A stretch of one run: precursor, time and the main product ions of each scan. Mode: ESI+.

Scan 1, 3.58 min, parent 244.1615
130.0643 / 11.9
159.0697 / 100.0
160.0786 / 12.8
169.0886 / 11.5
170.0680 / 11.0
172.0791 / 43.6
173.0857 / 17.2
175.0617 / 11.5
184.0730 / 30.8
185.0809 / 11.5
186.0845 / 22.0
187.1068 / 9.7
212.1288 / 10.6
217.2277 / 10.6
242.1577 / 12.8

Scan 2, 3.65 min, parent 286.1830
111.0780 / 9.0
130.0642 / 8.1
145.0542 / 11.0
146.0539 / 8.7
154.0559 / 8.7
156.1037 / 11.0
158.0608 / 16.1
159.0693 / 24.5
160.0755 / 22.7
161.0800 / 14.3
172.0727 / 29.5
174.0596 / 8.7
175.0627 / 50.1
179.9404 / 9.9
184.0768 / 43.0
185.0808 / 8.4
186.0644 / 40.9
198.0881 / 23.3
199.0995 / 20.9
212.1008 / 10.2
214.1271 / 8.1
224.1106 / 8.4
228.1201 / 11.3
240.1339 / 8.7
241.1294 / 10.4
270.1866 / 100.0
284.2104 / 16.1
286.1821 / 75.8

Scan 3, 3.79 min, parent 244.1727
130.0642 / 7.3
133.0468 / 1.7
134.0633 / 1.8
147.0675 / 2.2
159.0688 / 41.5
160.0783 / 3.8
167.9962 / 1.8
172.0754 / 16.8
173.0741 / 2.8
174.0591 / 1.8
175.0630 / 4.5
177.0452 / 2.4
183.0746 / 1.9
184.0768 / 14.2
185.0812 / 8.7
186.0575 / 5.3
188.0844 / 1.7
199.0930 / 1.8
242.1584 / 6.7
244.1714 / 100.0

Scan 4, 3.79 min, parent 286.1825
131.0839 / 5.9
145.0516 / 5.0
146.0632 / 4.8
147.0724 / 5.9
156.0827 / 7.9
158.0555 / 5.9
159.0685 / 33.9
160.0760 / 9.9
162.0556 / 6.8
172.0746 / 24.2
174.0592 / 13.4
175.0624 / 33.5
176.0712 / 8.5
183.0746 / 5.0
184.0771 / 38.7
185.0851 / 11.6
186.0589 / 17.7
188.0710 / 15.5
197.0861 / 5.4
198.0873 / 19.1
199.0975 / 13.4
200.0725 / 4.5
212.1136 / 6.7
214.0919 / 6.5
254.1473 / 5.9
270.1827 / 25.6
284.1974 / 8.7
286.1810 / 100.0

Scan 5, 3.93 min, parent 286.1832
129.0561 / 4.9
146.0556 / 17.2
147.0631 / 5.3
154.0799 / 4.9
158.0594 / 15.7
159.0682 / 47.6
160.0748 / 9.7
162.0546 / 25.6
172.0802 / 14.4
174.0601 / 6.4
175.0636 / 25.1
176.0684 / 7.6
180.0775 / 6.9
184.0763 / 40.7
185.0842 / 7.1
186.0618 / 26.0
188.0728 / 11.4
189.0738 / 4.4
198.0926 / 31.1
199.0979 / 13.3
200.1025 / 6.7
208.0755 / 5.3
212.1198 / 6.7
213.1049 / 5.8
226.1172 / 6.4
268.1769 / 7.2
270.1935 / 8.9
286.1797 / 100.0

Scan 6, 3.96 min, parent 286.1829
143.0731 / 3.9
146.0641 / 21.9
147.0722 / 16.5
155.0704 / 3.4
156.0732 / 3.7
159.0675 / 48.2
160.0756 / 9.6
162.0544 / 9.0
171.0700 / 5.2
172.0734 / 24.3
173.0820 / 8.5
174.0596 / 9.7
175.0610 / 25.3
176.0667 / 3.8
183.0706 / 6.9
184.0766 / 15.7
185.0807 / 9.9
186.0663 / 23.9
188.0685 / 18.3
198.0909 / 43.3
199.0970 / 6.3
202.0870 / 6.9
212.1012 / 6.3
216.1062 / 4.0
226.1288 / 3.7
270.1814 / 3.7
284.2041 / 9.1
286.1816 / 100.0

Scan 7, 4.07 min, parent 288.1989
89.0400 / 2.0
130.0643 / 2.2
144.0428 / 1.7
146.0611 / 10.9
147.0689 / 1.9
158.0583 / 4.8
159.0690 / 29.2
160.0730 / 4.6
162.0556 / 8.0
172.0802 / 8.7
174.0577 / 6.3
175.0638 / 23.3
176.0671 / 2.2
183.0706 / 3.2
184.0769 / 9.1
185.0790 / 6.5
186.0834 / 10.1
187.0632 / 3.6
188.0736 / 12.3
189.0749 / 2.3
198.0918 / 12.8
200.0789 / 4.7
202.0858 / 2.5
212.1129 / 2.7
226.1303 / 2.0
270.1940 / 2.4
286.1801 / 30.2
288.1970 / 100.0

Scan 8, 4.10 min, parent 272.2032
130.0642 / 2.3
146.0611 / 2.6
158.0628 / 4.6
159.0681 / 42.2
160.0740 / 8.0
162.0511 / 2.5
168.0813 / 5.2
172.0754 / 37.1
173.0831 / 7.6
175.0642 / 4.8
183.0726 / 2.0
184.0769 / 39.2
185.0825 / 22.5
186.0912 / 7.5
198.0996 / 2.6
270.1862 / 46.4
272.2024 / 100.0

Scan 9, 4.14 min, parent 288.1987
132.0442 / 2.1
146.0595 / 5.4
147.0647 / 7.9
158.0658 / 7.8
159.0690 / 31.3
160.0740 / 11.6
162.0536 / 8.1
171.0584 / 2.3
172.0788 / 12.0
173.0755 / 3.5
174.0542 / 3.1
175.0639 / 30.4
176.0704 / 3.4
183.0661 / 5.6
184.0767 / 18.2
185.0835 / 3.5
186.0740 / 2.9
188.0708 / 11.5
189.0769 / 4.5
198.0937 / 13.5
199.0916 / 4.0
200.1070 / 2.5
202.0855 / 5.5
214.0878 / 2.3
240.1362 / 3.8
270.1874 / 2.7
286.1826 / 44.5
288.1966 / 100.0

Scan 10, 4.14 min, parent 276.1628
146.0654 / 6.9
147.0667 / 7.4
148.0724 / 5.9
158.0577 / 4.1
159.0672 / 16.3
160.0704 / 7.8
172.0713 / 8.0
175.0639 / 76.6
176.0692 / 6.2
177.0707 / 4.9
186.0893 / 7.7
188.0716 / 18.9
189.0719 / 8.3
202.0878 / 11.1
273.2025 / 5.3
274.1823 / 100.0
276.1612 / 14.4

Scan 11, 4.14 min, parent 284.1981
75.9891 / 7.7
132.0509 / 9.9
146.0599 / 19.6
154.0638 / 12.5
158.0618 / 27.5
159.0688 / 55.8
160.0737 / 9.9
162.0566 / 18.2
172.0746 / 53.5
174.0491 / 24.2
175.0622 / 42.4
180.0687 / 7.9
183.0694 / 31.9
184.0739 / 57.4
185.0816 / 38.6
186.0591 / 39.8
187.8485 / 7.3
188.0710 / 33.5
198.0925 / 100.0
199.1004 / 9.5
200.0736 / 16.0
202.0856 / 17.6
212.1053 / 9.3
216.1017 / 8.3
227.0976 / 10.1
240.1368 / 8.1
268.1704 / 9.1
284.1942 / 25.0

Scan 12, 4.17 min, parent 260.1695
146.0617 / 6.1
147.0689 / 6.0
175.0650 / 48.6
176.0678 / 5.4
188.0719 / 7.5
189.0760 / 2.4
260.1680 / 100.0

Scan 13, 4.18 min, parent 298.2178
137.0092 / 7.8
144.0429 / 8.5
145.0774 / 7.8
158.0641 / 9.7
159.0665 / 56.7
159.1928 / 7.3
159.9577 / 8.5
160.0706 / 9.2
172.0773 / 54.6
173.0876 / 11.3
174.0896 / 9.5
175.0665 / 11.3
184.0765 / 8.3
185.0897 / 5.9
186.0906 / 17.7
188.0846 / 4.7
196.0785 / 5.9
198.0877 / 6.4
200.0903 / 7.1
211.1066 / 5.9
212.1011 / 8.3
214.1214 / 5.4
242.1502 / 8.0
256.2349 / 6.9
284.0281 / 5.2
284.2000 / 7.3
296.1961 / 12.5
298.2216 / 100.0

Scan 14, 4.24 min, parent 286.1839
144.0469 / 4.6
146.0618 / 7.8
147.0639 / 4.5
156.0804 / 11.0
158.0634 / 16.5
159.0688 / 37.9
160.0746 / 6.6
162.0587 / 11.0
171.0648 / 3.3
172.0747 / 19.3
173.0812 / 4.6
174.0565 / 8.1
175.0629 / 28.0
176.0699 / 10.5
183.0668 / 13.3
184.0748 / 41.0
185.0834 / 13.3
186.0593 / 27.0
188.0693 / 10.5
198.0920 / 41.5
199.0965 / 7.4
202.0852 / 4.3
210.0934 / 3.7
212.1058 / 5.4
226.1239 / 6.0
240.1367 / 7.5
284.2005 / 9.2
286.1810 / 100.0

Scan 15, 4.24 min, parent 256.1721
144.0506 / 8.7
145.0314 / 7.7
146.0596 / 17.3
147.0672 / 10.6
156.0781 / 7.0
159.0690 / 64.6
160.0641 / 8.0
168.0791 / 12.5
169.0887 / 6.5
172.0738 / 54.7
173.0819 / 15.4
174.0541 / 21.9
174.9822 / 6.5
175.0647 / 51.3
184.0741 / 70.8
185.0862 / 34.0
186.0587 / 100.0
188.0663 / 17.8
191.0507 / 10.6
198.1212 / 4.3
199.0978 / 5.8
200.0703 / 5.3
201.0813 / 20.2
202.0764 / 6.5
212.0733 / 7.2
214.0922 / 4.6
256.1687 / 69.9

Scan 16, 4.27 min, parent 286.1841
116.0480 / 3.0
144.0512 / 3.9
145.0555 / 2.9
146.0603 / 7.4
156.0781 / 5.2
158.0618 / 20.8
159.0687 / 38.5
160.0719 / 11.4
162.0571 / 9.9
172.0759 / 22.2
173.0759 / 4.6
174.0549 / 6.2
175.0623 / 24.1
183.0694 / 14.4
184.0762 / 45.6
185.0826 / 15.2
186.0800 / 12.7
188.0704 / 12.2
189.0766 / 3.0
198.0929 / 51.1
199.0958 / 11.4
200.0796 / 3.9
202.0865 / 4.7
212.1069 / 6.9
226.1234 / 7.4
240.1380 / 5.6
284.2030 / 6.6
286.1816 / 100.0

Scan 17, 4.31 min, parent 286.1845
130.0661 / 4.0
146.0588 / 10.3
147.0704 / 5.1
156.0804 / 4.1
158.0604 / 14.8
159.0687 / 49.4
160.0740 / 6.5
162.0556 / 14.9
170.0642 / 4.2
171.0679 / 4.9
172.0779 / 19.3
174.0553 / 12.0
175.0638 / 29.9
176.0707 / 3.8
183.0680 / 15.6
184.0763 / 46.3
185.0834 / 14.0
186.0600 / 19.7
188.0707 / 10.5
198.0922 / 63.8
199.0952 / 14.4
202.0844 / 3.8
212.1081 / 7.1
214.1186 / 4.7
226.1221 / 8.1
240.1397 / 7.8
284.2018 / 9.6
286.1827 / 100.0

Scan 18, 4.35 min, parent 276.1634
146.0601 / 8.1
147.0637 / 10.6
159.0687 / 12.8
160.0720 / 6.8
162.0569 / 4.6
175.0644 / 61.1
176.0677 / 8.8
186.0928 / 6.0
188.0713 / 12.4
202.0872 / 4.9
273.2045 / 9.7
274.1824 / 100.0
276.1628 / 7.1

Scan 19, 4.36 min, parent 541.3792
258.1560 / 5.9
270.1865 / 100.0
271.1864 / 19.3
272.2012 / 58.3
273.2076 / 9.1
286.1815 / 6.5

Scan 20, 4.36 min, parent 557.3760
176.0880 / 4.3
198.0824 / 4.7
268.1643 / 5.9
270.1877 / 100.0
271.1927 / 21.8
272.2018 / 60.5
273.2024 / 5.7
274.1550 / 4.7
284.1976 / 12.4
285.2047 / 4.9
286.1812 / 36.2
287.1910 / 21.0
288.1986 / 42.8
289.2056 / 5.3
290.0638 / 5.1
337.9160 / 6.3
465.1823 / 5.3
494.1303 / 4.3

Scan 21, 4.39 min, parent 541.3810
270.1865 / 100.0
271.1894 / 16.1
272.2021 / 79.1
273.2044 / 16.3

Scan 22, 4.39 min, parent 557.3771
132.0415 / 4.1
134.0632 / 4.1
172.0768 / 6.8
270.1873 / 98.0
271.1962 / 19.4
272.2046 / 83.7
273.2046 / 19.1
274.1957 / 6.7
284.1993 / 4.8
286.1821 / 100.0
287.1868 / 18.1
288.1984 / 40.7
299.2100 / 4.6
303.0701 / 6.0
445.1941 / 5.0

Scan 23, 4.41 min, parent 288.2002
130.0675 / 1.5
144.0452 / 3.5
146.0608 / 3.9
147.0662 / 3.2
158.0600 / 8.5
159.0679 / 31.8
160.0745 / 2.8
162.0565 / 6.3
172.0771 / 10.8
173.0832 / 3.0
174.0557 / 1.8
175.0632 / 14.6
176.0694 / 4.2
183.0705 / 3.2
184.0751 / 10.2
185.0823 / 4.4
186.0822 / 10.9
188.0721 / 4.3
189.0768 / 1.8
196.0756 / 1.4
198.0913 / 12.6
199.0969 / 3.9
212.1082 / 2.3
226.1250 / 2.2
240.1407 / 2.4
270.1875 / 1.7
286.1819 / 30.0
288.1986 / 100.0

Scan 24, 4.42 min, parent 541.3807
185.0838 / 5.3
270.1853 / 100.0
271.1848 / 25.0
272.2029 / 89.5
273.2007 / 7.3
286.1730 / 10.0

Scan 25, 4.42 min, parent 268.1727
159.0684 / 27.6
168.0817 / 10.6
172.0758 / 20.9
184.0771 / 100.0
185.0850 / 41.2
186.0919 / 13.0
198.0904 / 8.5

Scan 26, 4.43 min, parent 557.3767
184.0765 / 5.1
185.0875 / 6.8
198.0871 / 4.0
263.0231 / 5.1
270.1872 / 86.4
271.1904 / 30.1
272.2013 / 100.0
273.2064 / 9.3
286.1789 / 47.3
287.1805 / 10.7
288.1991 / 70.8
289.1941 / 12.2
330.2048 / 4.2

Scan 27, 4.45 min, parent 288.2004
130.0664 / 1.6
144.0466 / 2.4
146.0591 / 2.1
147.0666 / 2.5
156.0812 / 1.5
158.0624 / 8.0
159.0693 / 33.4
160.0730 / 4.3
162.0556 / 8.9
172.0772 / 11.1
173.0816 / 2.7
174.0554 / 2.8
175.0638 / 9.8
176.0701 / 2.1
183.0696 / 3.8
184.0772 / 16.0
185.0820 / 5.7
186.0898 / 10.6
188.0725 / 3.4
198.0924 / 16.7
199.0950 / 3.1
200.1039 / 2.6
212.1072 / 2.7
226.1249 / 1.9
240.1419 / 2.4
270.1870 / 1.8
286.1832 / 28.6
288.1993 / 100.0

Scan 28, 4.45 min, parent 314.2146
128.0586 / 7.8
153.0213 / 8.0
158.0646 / 12.6
159.0673 / 44.2
160.0735 / 13.4
162.0541 / 20.9
172.0746 / 17.5
173.0852 / 8.7
174.0520 / 8.5
175.0612 / 32.3
183.0717 / 6.3
184.0756 / 23.8
185.0877 / 14.3
189.0720 / 9.9
196.0783 / 20.9
197.1597 / 6.1
198.0961 / 15.3
209.0809 / 6.8
210.0981 / 7.8
212.1161 / 6.8
214.1199 / 6.3
224.1107 / 7.0
225.1167 / 8.5
226.1175 / 6.8
238.1203 / 7.0
258.1563 / 9.2
312.2060 / 6.3
314.2139 / 100.0

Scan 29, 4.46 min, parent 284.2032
129.0716 / 4.2
130.0664 / 4.9
145.0526 / 4.1
146.0599 / 14.7
156.0834 / 11.1
158.0616 / 21.2
159.0699 / 43.4
160.0742 / 10.7
162.0560 / 15.8
170.0626 / 7.1
171.0660 / 4.8
172.0758 / 32.6
173.0831 / 6.0
174.0548 / 20.1
175.0629 / 13.5
183.0690 / 25.8
184.0770 / 96.0
185.0844 / 24.0
186.0589 / 34.1
188.0708 / 9.1
198.0924 / 100.0
199.0985 / 12.3
202.0883 / 8.6
212.1070 / 14.8
226.1236 / 12.4
240.1407 / 15.2
268.1684 / 10.4
284.2016 / 12.4

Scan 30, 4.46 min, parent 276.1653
146.0596 / 5.1
147.0684 / 7.7
175.0637 / 51.0
176.0683 / 7.2
188.0703 / 22.9
189.0775 / 4.1
273.2062 / 13.0
274.1837 / 100.0

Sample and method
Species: Pseudomonas aeruginosa
Acquired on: microTOF LC
Study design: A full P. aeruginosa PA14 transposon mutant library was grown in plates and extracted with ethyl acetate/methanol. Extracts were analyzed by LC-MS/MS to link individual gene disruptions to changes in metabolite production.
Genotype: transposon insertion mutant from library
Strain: PA14
Extract: ethyl acetate/methanol
Project: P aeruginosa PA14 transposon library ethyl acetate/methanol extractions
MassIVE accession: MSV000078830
